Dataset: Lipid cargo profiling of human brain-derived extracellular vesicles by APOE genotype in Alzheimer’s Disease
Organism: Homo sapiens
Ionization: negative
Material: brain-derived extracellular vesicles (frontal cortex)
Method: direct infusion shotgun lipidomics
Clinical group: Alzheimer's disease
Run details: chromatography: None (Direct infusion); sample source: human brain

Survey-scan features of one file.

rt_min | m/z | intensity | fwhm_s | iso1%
0.71 | 719.488 | 6.3e4 | 5 | -
0.72 | 698.973 | 6.5e4 | 3 | -
0.73 | 893.538 | 6.5e4 | 16 | -
0.73 | 828.565 | 6.5e4 | 5 | -
0.73 | 811.569 | 5.8e4 | 9 | -
0.74 | 842.519 | 6.6e4 | 4 | -
0.74 | 649.902 | 5.9e4 | 6 | -
0.74 | 562.315 | 5.9e4 | 6 | -
0.75 | 668.379 | 6.0e4 | 8 | -
0.78 | 871.536 | 6.7e4 | 5 | -
0.78 | 581.248 | 6.6e4 | 7 | -
0.78 | 700.485 | 6.1e4 | 7 | -
0.78 | 660.554 | 5.9e4 | 5 | -
0.79 | 835.647 | 5.8e4 | 4 | -
0.81 | 988.845 | 6.6e4 | 7 | -
0.82 | 901.628 | 6.7e4 | 13 | -
0.82 | 601.461 | 6.5e4 | 9 | -
0.82 | 943.805 | 5.6e4 | 5 | -
0.83 | 868.499 | 5.9e4 | 4 | -
0.85 | 850.637 | 6.6e4 | 5 | -
0.85 | 788.583 | 6.0e4 | 7 | -
0.85 | 844.499 | 6.0e4 | 13 | -
0.86 | 696.373 | 6.2e4 | 3 | -
0.86 | 797.517 | 5.9e4 | 4 | -
0.86 | 727.529 | 5.4e4 | 3 | -
0.87 | 935.670 | 6.2e4 | 7 | -
0.87 | 591.403 | 5.3e4 | 4 | -
0.89 | 836.945 | 6.3e4 | 3 | -
0.89 | 735.521 | 5.7e4 | 12 | -
0.90 | 741.489 | 6.6e4 | 7 | -
0.90 | 915.526 | 6.2e4 | 9 | -
0.91 | 779.521 | 5.5e4 | 4 | -
0.95 | 753.505 | 6.3e4 | 5 | -
0.95 | 718.395 | 5.6e4 | 5 | -
0.95 | 770.506 | 5.6e4 | 4 | -
0.96 | 817.505 | 6.2e4 | 9 | -
0.97 | 934.943 | 6.6e4 | 4 | -
0.97 | 770.953 | 6.5e4 | 16 | -
0.97 | 745.523 | 6.3e4 | 7 | -
0.97 | 698.973 | 6.3e4 | 5 | -
0.97 | 968.945 | 6.0e4 | 6 | -
0.97 | 855.523 | 5.0e4 | 5 | -
0.98 | 883.517 | 6.6e4 | 4 | -
0.98 | 692.379 | 6.5e4 | 6 | -
0.98 | 805.543 | 6.2e4 | 8 | -
0.98 | 889.581 | 5.8e4 | 6 | -
0.99 | 842.935 | 5.9e4 | 4 | -
0.99 | 758.494 | 5.6e4 | 5 | -
0.99 | 634.373 | 5.1e4 | 4 | -
0.99 | 821.518 | 6.5e4 | 10 | -
0.99 | 779.544 | 6.1e4 | 6 | -
1.00 | 846.661 | 6.5e4 | 10 | -
1.00 | 904.950 | 5.8e4 | 6 | -
1.01 | 774.965 | 6.4e4 | 9 | -
1.01 | 709.442 | 5.7e4 | 4 | -
1.02 | 942.928 | 5.4e4 | 6 | -
1.03 | 874.510 | 6.0e4 | 8 | -
1.04 | 868.951 | 6.2e4 | 5 | -
1.04 | 682.574 | 6.0e4 | 5 | -
1.04 | 799.532 | 6.0e4 | 5 | -
1.04 | 865.504 | 5.9e4 | 5 | -
1.05 | 770.954 | 6.0e4 | 4 | -
1.05 | 724.529 | 5.7e4 | 13 | -
1.05 | 844.948 | 5.5e4 | 5 | -
1.05 | 839.528 | 5.4e4 | 5 | -
1.05 | 981.556 | 5.1e4 | 5 | -
1.05 | 585.435 | 6.6e4 | 6 | -
1.05 | 870.624 | 6.5e4 | 5 | -
1.05 | 935.670 | 6.3e4 | 6 | -
1.05 | 678.435 | 5.9e4 | 6 | -
1.05 | 606.378 | 5.6e4 | 5 | -
1.05 | 638.368 | 5.1e4 | 4 | -
1.05 | 799.551 | 5.0e4 | 3 | -
1.06 | 734.499 | 6.4e4 | 8 | -
1.07 | 785.517 | 6.5e4 | 7 | -
1.08 | 664.347 | 6.4e4 | 7 | -
1.09 | 676.383 | 6.4e4 | 8 | -
1.10 | 653.302 | 6.6e4 | 18 | -
1.10 | 874.545 | 6.4e4 | 6 | -
1.10 | 756.519 | 6.4e4 | 10 | -
1.10 | 843.520 | 6.4e4 | 4 | -
1.10 | 599.528 | 6.3e4 | 10 | -
1.10 | 788.583 | 6.3e4 | 12 | -
1.10 | 744.954 | 6.3e4 | 10 | -
1.10 | 883.517 | 6.1e4 | 7 | -
1.10 | 935.549 | 5.9e4 | 5 | -
1.12 | 875.678 | 5.8e4 | 13 | -
1.12 | 842.484 | 5.5e4 | 4 | -
1.13 | 637.355 | 6.0e4 | 6 | -
1.15 | 797.534 | 6.7e4 | 3 | -
1.15 | 608.321 | 6.2e4 | 5 | -
1.16 | 575.445 | 5.9e4 | 6 | -
1.17 | 745.523 | 5.8e4 | 9 | -
1.17 | 827.492 | 5.3e4 | 3 | -
1.17 | 858.548 | 4.5e4 | 7 | -
1.18 | 782.498 | 6.3e4 | 14 | -
1.18 | 606.378 | 5.8e4 | 10 | -
1.18 | 936.843 | 5.5e4 | 4 | -
1.19 | 819.615 | 6.6e4 | 5 | -
1.19 | 562.315 | 6.7e4 | 3 | -
